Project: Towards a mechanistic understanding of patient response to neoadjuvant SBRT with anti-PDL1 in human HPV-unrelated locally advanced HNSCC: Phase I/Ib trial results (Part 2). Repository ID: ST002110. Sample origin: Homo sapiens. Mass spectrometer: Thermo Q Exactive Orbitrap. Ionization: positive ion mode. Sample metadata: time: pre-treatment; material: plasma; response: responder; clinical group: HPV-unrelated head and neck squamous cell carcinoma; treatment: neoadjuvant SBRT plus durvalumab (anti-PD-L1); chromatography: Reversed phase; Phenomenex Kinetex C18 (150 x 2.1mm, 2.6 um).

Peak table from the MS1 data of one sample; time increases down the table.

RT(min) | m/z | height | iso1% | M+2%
0.70 | 301.141 | 1.9e5 | - | -
0.70 | 186.981 | 1.8e5 | - | -
0.70 | 111.520 | 1.5e5 | - | -
0.70 | 84.057 | 9.2e4 | - | -
0.70 | 265.024 | 8.5e4 | - | -
0.71 | 227.079 | 3.9e5 | - | -
0.71 | 277.105 | 3.9e5 | - | -
0.71 | 383.964 | 3.8e5 | - | -
0.71 | 258.110 | 3.1e5 | - | -
0.71 | 403.967 | 3.1e5 | - | -
0.71 | 389.972 | 2.8e5 | - | -
0.71 | 457.019 | 2.8e5 | - | -
0.71 | 682.063 | 2.6e5 | - | -
0.71 | 417.002 | 2.4e5 | - | -
0.71 | 159.091 | 2.2e5 | - | -
0.71 | 472.994 | 2.1e5 | - | -
0.71 | 181.026 | 2.1e5 | - | -
0.71 | 451.012 | 2.0e5 | - | -
0.71 | 698.036 | 1.9e5 | - | -
0.71 | 405.946 | 1.9e5 | - | -
0.71 | 180.086 | 1.7e5 | - | -
0.71 | 171.076 | 1.7e5 | - | -
0.71 | 432.975 | 1.7e5 | - | -
0.71 | 376.020 | 1.7e5 | - | -
0.71 | 158.922 | 1.7e5 | - | -
0.71 | 180.904 | 1.7e5 | - | -
0.71 | 211.069 | 1.7e5 | - | -
0.71 | 100.011 | 1.4e5 | - | -
0.71 | 273.047 | 1.4e5 | - | -
0.71 | 386.972 | 1.3e5 | - | -
0.71 | 511.107 | 1.1e5 | - | -
0.71 | 243.052 | 1.1e5 | - | -
0.71 | 111.039 | 3.1e5 | - | -
0.71 | 139.018 | 2.2e5 | - | -
0.71 | 704.043 | 9.5e4 | - | -
0.72 | 140.011 | 3.7e5 | - | -
0.72 | 94.045 | 3.8e5 | - | -
0.72 | 175.511 | 2.1e5 | - | -
0.72 | 73.398 | 6.2e4 | - | -
0.73 | 676.054 | 2.1e5 | - | -
